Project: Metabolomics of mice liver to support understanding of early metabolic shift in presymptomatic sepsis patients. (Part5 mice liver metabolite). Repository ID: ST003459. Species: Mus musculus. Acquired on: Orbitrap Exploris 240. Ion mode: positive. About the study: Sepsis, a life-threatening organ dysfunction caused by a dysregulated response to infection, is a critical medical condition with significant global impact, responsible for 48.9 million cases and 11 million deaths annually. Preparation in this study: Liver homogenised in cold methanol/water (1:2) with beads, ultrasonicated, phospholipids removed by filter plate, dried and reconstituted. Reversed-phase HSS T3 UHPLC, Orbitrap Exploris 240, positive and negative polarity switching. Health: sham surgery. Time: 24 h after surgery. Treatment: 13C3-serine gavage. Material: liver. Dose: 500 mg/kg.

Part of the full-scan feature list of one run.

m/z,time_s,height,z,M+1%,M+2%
101.060,111,1.0e5,-,-,-
222.112,112,1.1e6,1,14,-
144.048,112,7.4e5,-,-,-
260.172,112,6.1e5,-,-,-
104.071,112,3.6e5,-,-,-
684.256,112,1.5e5,-,-,-
305.182,112,1.5e5,-,-,-
80.052,112,1.5e5,-,-,-
163.060,112,1.2e5,-,-,-
289.187,112,1.2e5,-,-,-
667.229,112,1.0e5,-,-,-
80.053,112,9.5e4,-,-,-
114.091,113,2.8e5,-,-,-
140.143,113,2.1e5,-,-,-
245.113,113,1.2e5,-,-,-
462.825,113,9.3e4,1,24,20
256.275,113,3.9e5,-,-,-
167.091,113,3.0e5,1,9,-
180.069,113,1.5e5,1,12,-
383.105,113,1.3e5,-,-,-
267.137,113,1.2e5,-,-,-
205.118,114,7.4e5,1,12,-
246.156,114,6.6e5,-,-,-
134.081,114,2.7e5,-,-,-
185.128,114,1.3e5,2,18,-
369.250,115,9.9e4,1,26,-
72.044,115,9.4e4,-,-,-
84.044,116,7.9e5,1,7,-
132.958,116,3.0e5,-,-,-
114.091,116,2.8e5,-,-,-
97.028,116,2.7e5,-,-,-
173.092,117,3.3e5,-,-,-
246.181,117,1.5e5,-,-,-
159.013,117,1.0e5,-,-,-
195.086,118,1.1e6,1,11,-
127.039,118,8.8e5,1,8,-
295.011,118,6.8e5,1,12,11
233.042,118,5.2e5,1,12,8
215.123,118,4.1e5,1,23,16
73.969,118,2.8e5,-,-,-
414.157,118,2.3e5,1,32,15
489.090,118,2.3e5,1,23,-
69.034,118,2.0e5,-,-,-
220.078,118,2.0e5,1,25,18
109.028,118,1.7e5,-,-,-
238.109,118,1.7e5,-,-,-
333.213,118,1.7e5,-,-,-
99.044,118,1.4e5,-,-,-
91.039,118,1.3e5,-,-,-
414.177,118,1.3e5,-,-,-
443.084,118,1.3e5,-,-,-
213.110,118,1.1e5,-,-,-
394.936,118,1.1e5,-,-,-
589.015,118,9.6e4,-,-,-
205.101,120,5.2e5,1,11,-
88.076,120,2.5e5,-,-,-
130.086,120,2.1e5,1,6,-
146.118,120,1.2e5,-,-,-
118.086,122,8.6e5,-,-,-
150.969,122,1.4e5,-,-,-
189.087,123,7.9e5,1,11,-
418.157,123,4.8e5,1,17,3
172.060,123,4.4e5,1,10,-
130.050,123,3.4e5,-,-,-
144.066,124,7.7e5,1,8,-
211.069,124,1.9e5,-,-,-
102.055,124,1.3e5,-,-,-
232.165,125,6.1e5,1,11,-
189.073,125,2.3e5,-,-,-
303.203,125,9.5e4,-,-,-
190.964,126,5.3e5,1,5,4
308.899,126,1.5e5,1,12,-
210.089,126,1.3e5,-,-,-
162.969,126,1.3e5,-,-,-
144.958,126,1.1e5,-,-,-
233.113,126,5.7e5,1,10,-
264.101,127,1.3e5,-,-,-
361.219,127,1.0e5,-,-,-
203.223,128,1.1e5,-,-,-
118.086,129,8.6e5,-,-,-
246.145,129,9.4e5,1,13,-
101.060,129,4.7e5,1,6,-
176.984,129,2.4e5,-,-,-
189.123,130,4.1e5,1,11,-
230.113,130,1.0e5,-,-,-
219.134,132,8.2e5,1,10,-
141.959,134,1.5e5,-,-,-
457.169,135,9.7e4,1,23,-
79.956,136,1.0e5,-,-,-
158.118,137,1.3e5,-,-,-
104.053,139,1.1e6,1,5,4
249.983,140,1.8e5,1,6,-
102.055,140,1.3e5,-,-,-
119.959,140,1.2e5,-,-,-
274.187,144,2.9e5,1,13,-
237.090,144,1.3e5,1,15,-
118.086,146,8.5e5,-,-,-
260.160,146,1.1e5,-,-,-
141.066,148,1.5e5,-,-,-
161.092,149,4.0e5,1,7,3
